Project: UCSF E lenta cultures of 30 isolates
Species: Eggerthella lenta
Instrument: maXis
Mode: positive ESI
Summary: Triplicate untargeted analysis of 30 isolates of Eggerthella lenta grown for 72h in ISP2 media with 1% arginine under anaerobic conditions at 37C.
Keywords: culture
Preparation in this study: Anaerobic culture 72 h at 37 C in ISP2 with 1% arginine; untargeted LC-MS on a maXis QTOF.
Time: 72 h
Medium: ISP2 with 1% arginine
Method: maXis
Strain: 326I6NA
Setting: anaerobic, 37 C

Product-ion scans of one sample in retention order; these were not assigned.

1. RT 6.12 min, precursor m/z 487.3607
strong (>30%): 487.3630
medium (5-30%): 123.0415 263.0485 375.1770 431.2344 485.1152 485.2222
weak (<5%): 99.0432 137.0939 141.0600 154.0965 163.1093 171.1040 175.0282 181.0471 237.1080 297.0293 319.1195 342.1599 376.1953 383.0712 485.2723

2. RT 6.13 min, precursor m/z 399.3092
strong (>30%): 399.3101
medium (5-30%): 197.0791 397.1793 397.2585
weak (<5%): 95.0874 100.0461 107.0869 110.0723 123.0397 131.0881 155.0673 157.0175 157.0910 159.1033 173.0467 175.1096 195.1029 211.0569 237.1140 265.1013 267.1268 397.3362

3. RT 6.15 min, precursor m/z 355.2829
strong (>30%): 355.2854
medium (5-30%): 123.0444 133.0899 137.0598 171.0143 223.2139 332.3014 353.1207
weak (<5%): 96.0576 101.0416 109.0602 121.0616 125.0223 125.0588 142.9464 151.0757 157.0553 181.1207 181.1605 188.9865 221.1755 353.1943

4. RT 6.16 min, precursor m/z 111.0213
strong (>30%): 87.0036 88.0064 89.0010 97.0083 97.9999 98.0097 99.0129 102.9431 106.0140 108.0166
medium (5-30%): 78.9977 79.9946 82.9953 84.9941 87.9831 92.1022

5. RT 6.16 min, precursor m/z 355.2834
strong (>30%): 355.2834
medium (5-30%): 75.0255 77.0054 89.0616 97.0645 99.0618 99.9857 100.0874 101.0425 111.0816 113.0625 131.0721 137.0547 138.0735 157.1034 181.0871 209.0785 291.1016 297.0966 313.6594 353.1738 353.2110

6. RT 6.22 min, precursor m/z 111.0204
strong (>30%): 87.0062 88.0038 97.0089
medium (5-30%): 77.9987 79.0009 83.9356 88.0247 89.0014 90.0391 96.0102 97.0695 98.0090 99.0134 100.0137 101.0091 105.0152 106.0177 109.0198

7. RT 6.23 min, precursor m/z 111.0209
strong (>30%): 87.0040 88.0029 97.0103
medium (5-30%): 77.9981 78.9992 79.9964 82.9955 89.0021 91.0094 96.0082 97.9540 97.9994 98.9608 99.0134 100.0122 106.0145

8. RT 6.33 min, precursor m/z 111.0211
strong (>30%): 77.9991 79.0002 79.9958 87.0037 87.8710 88.0047 92.0076 96.0112 97.0089 98.0073
medium (5-30%): 79.0164 81.9372 83.9957 89.0037 93.9995 96.9950 100.0111 100.9545 109.0215 111.0186

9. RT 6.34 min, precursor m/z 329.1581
strong (>30%): 329.1598
medium (5-30%): 83.0495 91.0570 97.0684 101.0560 111.1168 118.9594 123.0404 135.1254 152.0807 155.9682 181.0191 183.0654 186.1074 197.0791 207.0537 211.1060 237.1150 255.1233 256.1259 299.1030 299.2478

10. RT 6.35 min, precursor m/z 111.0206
strong (>30%): 77.9990 83.9977 87.0079 88.0039 93.0052 96.0072 97.0101 98.0073 100.0127
medium (5-30%): 77.0369 79.0004 79.9962 83.0878 89.0220 96.8726 107.0120

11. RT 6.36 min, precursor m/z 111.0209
strong (>30%): 78.9989 87.0039 88.0043 96.0092 97.0091
medium (5-30%): 77.9992 80.0074 83.9965 88.0210 89.0026 92.0043 93.0015 94.0266 98.0021 99.9472 100.0145 100.9976 105.9950 106.0153 107.0118 109.0200
weak (<5%): 90.0483

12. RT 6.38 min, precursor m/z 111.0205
strong (>30%): 77.9982 78.9995 87.0050 88.0049 97.0099
medium (5-30%): 82.9965 83.9990 89.0027 93.0024 96.0108 98.0053 99.0156 100.0132 101.0090 101.9441 106.0157 107.0143
weak (<5%): 93.1007 96.9649 109.0213 111.0191

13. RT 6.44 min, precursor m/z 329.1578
strong (>30%): 123.0444 197.0799 327.2669 329.1598
medium (5-30%): 80.0160 83.0844 85.1034 99.1246 125.1299 145.1015 159.0536 179.1098 179.9792 183.0620 191.0656 191.1853 197.1542 255.1195 257.2418 258.2624 274.2571 327.0323

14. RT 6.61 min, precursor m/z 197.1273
strong (>30%): 197.1288
medium (5-30%): 84.9360 95.0835 98.0612 113.9401 118.0778 121.1014 137.0620 137.1316 146.0890 151.9676 153.1507 156.9626 159.9654 178.9904

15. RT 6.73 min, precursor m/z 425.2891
strong (>30%): 425.2871
medium (5-30%): 125.0230 152.9805 163.0775 237.1493 251.1298 293.1578 295.1581 337.1906
weak (<5%): 123.0404 141.1310 153.1678 165.0974 179.1058 183.0611 192.0755 237.1282 245.0181 323.1383 367.1672 388.3418 423.2474

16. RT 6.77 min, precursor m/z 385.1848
strong (>30%): 167.0548 191.0018 207.0363 223.0656 225.0437 299.0636 385.1797
medium (5-30%): 81.0727 97.0681 111.0443 123.0423 137.0553 149.0433 197.0836 202.9989 208.0274 265.0218 267.0028 281.0520 297.0903 312.1558 337.1939

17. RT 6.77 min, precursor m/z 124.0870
strong (>30%): 124.0855
medium (5-30%): 82.0683 84.9596 115.9671 116.9711

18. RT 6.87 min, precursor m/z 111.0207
strong (>30%): 78.9995 88.0045 97.0097 98.0073 106.0137
medium (5-30%): 83.9957 87.0011 88.0240 89.0026 91.0095 93.0051 96.0095 98.9993 100.0131 101.0119 109.0202 111.0224
weak (<5%): 78.0000 82.9984 98.9619 99.0144 101.1055

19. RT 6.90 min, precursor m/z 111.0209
strong (>30%): 78.9992 87.0044 88.0045 97.0101
medium (5-30%): 77.9983 79.9985 83.9957 89.0013 93.0058 98.0055 98.9962 99.9965 100.0145 103.9443 106.0134 107.0134 111.0208
weak (<5%): 80.0587 83.0526 95.0497 96.9890 98.9639

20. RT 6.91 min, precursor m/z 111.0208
strong (>30%): 79.0005 88.0046 97.0099 106.0148
medium (5-30%): 77.9990 82.9989 83.9964 89.0025 91.0064 93.0024 98.0032 100.0133 109.0198
weak (<5%): 75.9237 84.9952 87.0048 87.0606 88.1164 93.9991 96.9808 99.0055 111.0181

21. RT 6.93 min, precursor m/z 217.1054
strong (>30%): 217.1045
medium (5-30%): 97.0650 111.0815 112.9335 133.9288 135.9245 163.0793 175.0229
weak (<5%): 201.0988

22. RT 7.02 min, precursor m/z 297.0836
strong (>30%): 118.9950 179.0048 225.0469 237.1122 248.9875 257.2473 266.9957 281.0555 283.0320 295.1104 295.1555
medium (5-30%): 125.1404 153.0786 165.0850 176.9880 205.0125 207.0150 209.0104 223.1396 266.0276 279.2299 282.0444

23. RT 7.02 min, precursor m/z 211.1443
strong (>30%): 211.1468
medium (5-30%): 83.0884 97.0637 98.0588 109.1004 115.0557 123.0809 137.0995 138.1324 139.1381 151.1145 154.0751 155.1559 156.1607 162.0978 166.1178 180.0408
weak (<5%): 93.0681 168.0774

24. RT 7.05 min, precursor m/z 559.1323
strong (>30%): 559.1333
weak (<5%): 123.0423 192.9985 208.0347 209.0320 223.0672 225.0434 227.0388 267.0168 282.0530 285.0047 287.0107 299.0671 301.0583 355.0743 356.0710 357.0693 371.0965 372.1079 373.1034 374.0995 375.0911

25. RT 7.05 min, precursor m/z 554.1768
strong (>30%): 191.0004 207.0332 223.0647 225.0433 266.9995 281.0499 299.0631 355.0695 371.1043
medium (5-30%): 208.0343 209.0143 226.0440 248.9891 265.0221 282.0540 285.0111 297.0876 300.0662 356.0705 357.0703 372.1016 373.0988

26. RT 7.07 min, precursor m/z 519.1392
strong (>30%): 147.0670 149.0458 281.0516 299.0628 300.0641 415.0354
medium (5-30%): 167.0551 207.0326 221.0872 223.0652 225.0429 239.0944 248.9899 265.0202 267.0040 282.0519 283.0350 301.0667 326.9672 344.9804 359.0322 417.0332

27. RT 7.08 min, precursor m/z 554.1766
strong (>30%): 207.0335 223.0648 225.0446 267.0002 281.0521 299.0618 355.0700 371.1038
medium (5-30%): 191.0016 208.0334 209.0127 224.0655 226.0456 248.9888 250.9687 265.0233 285.0111 297.0858 356.0706 357.0731 372.1035 373.1014

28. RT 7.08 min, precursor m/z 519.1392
strong (>30%): 147.0661 149.0467 281.0538 299.0638 300.0633 415.0397
medium (5-30%): 167.0558 191.0021 221.0878 223.0705 225.0440 248.9868 249.9883 265.0238 267.0143 283.0349 301.0634 326.9699 344.9774 359.0305 416.0369 417.0334

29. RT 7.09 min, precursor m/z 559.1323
strong (>30%): 559.1307
weak (<5%): 123.0390 207.0345 208.0343 209.0278 223.0636 224.0752 225.0455 227.0424 268.9966 283.0464 285.0062 287.0082 299.0636 301.0577 355.0678 356.0739 357.0694 358.0666 373.1045 431.0968 557.2974

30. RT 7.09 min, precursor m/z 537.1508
strong (>30%): 207.0326 223.0651 225.0447 267.0016 281.0511 299.0626 355.0709 356.0686 371.1013
medium (5-30%): 191.0009 209.0206 224.0662 226.0457 248.9876 250.9687 265.0215 267.9994 285.0144 286.0111 300.0636 357.0721 372.1028

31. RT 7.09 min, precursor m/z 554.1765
strong (>30%): 223.0650 225.0433 266.9987 299.0635 355.0682 356.0747 371.1051
medium (5-30%): 113.0588 191.0006 207.0335 209.0093 224.0669 226.0446 265.0207 268.0013 268.9808 281.0521 282.0580 285.0124 297.0830 373.0922 373.1162

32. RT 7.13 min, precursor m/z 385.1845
strong (>30%): 99.0446 123.0394 124.1204 163.0754 191.0009 207.0317 209.0117 223.0698 225.0416 249.1526 297.0956 299.0594 311.1433 383.1730 383.2827 385.1787
medium (5-30%): 82.0777 125.0921 165.1630 210.1102 295.1525 383.2186

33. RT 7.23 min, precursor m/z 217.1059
strong (>30%): 217.1066
medium (5-30%): 98.0695 121.1016 130.9836 135.0835 135.9274 170.0314 176.9518 182.1298 183.0372 201.0694 201.1048

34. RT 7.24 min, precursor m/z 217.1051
strong (>30%): 217.1040
medium (5-30%): 133.9281 174.9960 176.9552 179.9744 198.1839 201.0789
weak (<5%): 211.1445

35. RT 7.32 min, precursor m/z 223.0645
strong (>30%): 207.0347 209.0114
medium (5-30%): 102.9477 109.0643 117.0227 122.0715 125.0979 135.0527 137.0554 142.9669 160.9527 178.1217 178.9703 182.9706 190.0253 191.0017 192.9964 200.9742 203.0475 208.0365 209.0288 223.0632

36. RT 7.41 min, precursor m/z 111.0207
strong (>30%): 79.0000 88.0050 97.0101 98.0071
medium (5-30%): 79.9963 83.9973 89.0021 98.9983 100.0148 101.0110 106.0141 109.0189
weak (<5%): 85.9924 87.9793 88.0359 90.0075 91.0077 96.9842 98.9656 100.8891 107.0132 111.0213

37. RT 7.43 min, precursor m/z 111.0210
strong (>30%): 78.9989 88.0055 97.0095 98.0068 106.0145
medium (5-30%): 79.9978 83.9969 84.9936 89.0030 93.0007 94.0023 98.9989 100.0143 109.0190
weak (<5%): 80.9959 84.9480 85.9280 91.0097 93.0438 101.0098 107.0144 111.0195

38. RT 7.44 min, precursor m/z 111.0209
strong (>30%): 78.9988 88.0045 97.0099 98.0020 100.0124 106.0160
medium (5-30%): 79.9972 83.9985 84.9957 87.0066 89.0018 101.0103 109.0197 111.0234
weak (<5%): 87.9423 91.0600 93.0734 99.0098 101.9481 107.0132

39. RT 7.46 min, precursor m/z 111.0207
strong (>30%): 78.9990 88.0047 97.0097
medium (5-30%): 79.9970 83.9980 84.9964 89.0031 93.0020 98.0061 98.9983 100.0143 101.0135 106.0147 109.0213
weak (<5%): 87.0037 91.0091 97.9823 98.9627

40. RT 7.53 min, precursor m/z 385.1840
strong (>30%): 121.0605 123.0430 137.0602 183.0643 191.0015 207.0335 223.0626 225.0440 248.9909 255.1233 383.1775
medium (5-30%): 80.0246 95.0181 140.0442 142.0948 149.0441 195.1048 197.0768 209.0196 237.1079 309.1666 311.1474

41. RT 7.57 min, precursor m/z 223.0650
strong (>30%): 191.0011 200.9749 207.0349 209.0117 223.0635
medium (5-30%): 93.0690 110.0686 114.9466 116.9744 122.0997 125.0187 137.9656 149.1423 153.0571 158.9728 163.0733 180.9785 183.9584 194.9558 196.9704 208.0356 209.9489

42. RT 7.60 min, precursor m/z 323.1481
strong (>30%): 323.1459
medium (5-30%): 97.0665 99.0466 100.0465 120.0872 122.0697 123.0382 123.0773 151.0762 160.9773 191.0702 195.1371 197.0397 209.1147 241.9016 247.1456 276.1395 295.0826 305.1432 321.1390 321.2009 321.2397

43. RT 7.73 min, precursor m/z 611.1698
strong (>30%): 207.0338 223.0647 225.0442 266.9995 281.0526 285.0092 355.0721 356.0723 371.1031
medium (5-30%): 149.0439 191.0028 250.9702 265.0223 268.0002 268.9824 297.0817 299.0624 357.0698 359.0276 372.0984 429.0939 609.3625

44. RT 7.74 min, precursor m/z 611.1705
strong (>30%): 223.0650 355.0718 356.0710 371.1035
medium (5-30%): 147.0678 191.0013 207.0323 209.0140 224.0615 225.0446 250.9679 267.0013 281.0536 285.0093 299.0618 357.0704 359.0247 372.1061 373.1073 429.0936 445.1254 609.3592

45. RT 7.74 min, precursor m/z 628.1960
strong (>30%): 207.0339 223.0663 225.0431 267.0020 281.0519 299.0612 355.0689 356.0721 371.1035
medium (5-30%): 149.0448 191.0012 208.0301 209.0157 209.0807 285.0095 297.0872 357.0631 372.1003 373.0928 429.0868 445.1100 446.1175

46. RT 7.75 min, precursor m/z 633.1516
strong (>30%): 633.1429
medium (5-30%): 123.0449 123.0843 151.0735 154.0629 193.0809 196.1041 197.0789 209.0792 223.0699 271.1194 283.1208 285.0054 329.1506 355.0661 357.0712 359.1703 373.0930 374.9696 461.3344 631.3205 631.4567

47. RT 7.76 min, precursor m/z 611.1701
strong (>30%): 123.0422 191.0012 223.0653 267.0027 285.0186 355.0706 356.0732 371.1022 445.1266 609.3109 609.3700
medium (5-30%): 197.0790 207.0367 211.0905 225.0441 237.1077 249.1108 250.9687 286.0092 313.1638 429.0957 487.3133

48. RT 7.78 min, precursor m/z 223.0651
strong (>30%): 207.0331 209.0168 223.0668
medium (5-30%): 75.0271 107.0864 121.1027 137.0085 147.0798 151.0755 152.0424 153.9799 159.9570 165.0876 169.9540 172.9603 178.9632 183.9661 191.0037 195.1143 200.9689 203.1459 208.0347

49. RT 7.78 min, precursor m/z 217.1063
strong (>30%): 217.1084
medium (5-30%): 99.0480 113.0949 127.0790 130.9644 136.9224 144.0816 178.9911 188.0699 193.9626 200.1324
weak (<5%): 132.0117

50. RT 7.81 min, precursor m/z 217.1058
strong (>30%): 217.1042
medium (5-30%): 98.0733 118.0652 124.0834 135.9332 151.9398 153.0565 154.0796 170.1361 182.1118 209.0488
weak (<5%): 174.0800

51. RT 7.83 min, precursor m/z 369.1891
strong (>30%): 83.0113 97.1044 107.0859 123.0454 123.1174 124.0848 128.0031 137.0566 158.9663 173.0123 181.0890 191.0679 210.0833 221.1156 235.1251 237.1146 252.1771 279.1241 293.1738 307.1931 367.1325 367.1718

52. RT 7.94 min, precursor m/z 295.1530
strong (>30%): 171.0503 281.0589 282.0563 293.1375 295.1552
medium (5-30%): 122.0978 141.9949 164.9625 167.0310 195.1095 215.8966 217.2132 221.0749 235.1327 237.0930 265.0210 266.2203 266.9992 277.2268 284.0285 290.8815 293.1670

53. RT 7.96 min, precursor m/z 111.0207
strong (>30%): 78.9993 88.0054 97.0093 98.0019
medium (5-30%): 79.9979 84.9954 86.9427 89.0014 92.0062 93.0006 97.8816 98.0721 98.9628 100.0128 101.0123 105.9916 106.0141 109.0187 111.0186
weak (<5%): 98.0929

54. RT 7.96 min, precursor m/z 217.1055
strong (>30%): 217.1066
medium (5-30%): 111.0833 135.9252 139.1077 146.1051 174.9470
weak (<5%): 137.9670 187.1256

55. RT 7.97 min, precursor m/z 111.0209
strong (>30%): 78.9991 88.0048 97.0110
medium (5-30%): 80.0002 80.9966 83.9975 84.9958 86.9410 89.0004 98.0007 99.9830 100.0136 101.0147 106.0141
weak (<5%): 84.9356 93.9922 94.0575 100.9556 105.9914 109.0751

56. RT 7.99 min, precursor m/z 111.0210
strong (>30%): 78.9997 88.0048 97.0096 98.0053
medium (5-30%): 79.9967 89.0031 90.0028 91.0090 93.0020 99.0000 100.0136 106.0153
weak (<5%): 78.0024 83.9979 87.0044 92.0049 93.0446 96.0105 102.9515 109.0186 111.0210

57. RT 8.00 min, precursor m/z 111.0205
strong (>30%): 78.9993 88.0041 97.0099
medium (5-30%): 79.9971 84.9930 89.0027 98.0034 100.0125 101.0144 106.0156 107.0131 109.0180
weak (<5%): 91.0051 98.9977 105.0153 111.0215

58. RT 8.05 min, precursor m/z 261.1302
strong (>30%): 261.1336
medium (5-30%): 117.9606 123.0825 130.0543 133.0635 144.9802 161.0750 163.1140 205.1265 215.1378 221.0783 238.0082 259.0960
weak (<5%): 233.9017

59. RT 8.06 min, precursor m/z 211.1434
strong (>30%): 211.1462
medium (5-30%): 81.0722 86.0987 98.0598 147.0939 151.0740 152.0432 165.0576 169.0794 170.1891 185.1360 196.1315
weak (<5%): 97.0594 123.0801 125.0618 127.0846 153.1339 153.1627 155.1006 181.0858 193.0668 193.0951

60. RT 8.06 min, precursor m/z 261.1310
strong (>30%): 75.0268 120.0801 121.0986 123.1531 140.0377 171.9759 206.1237
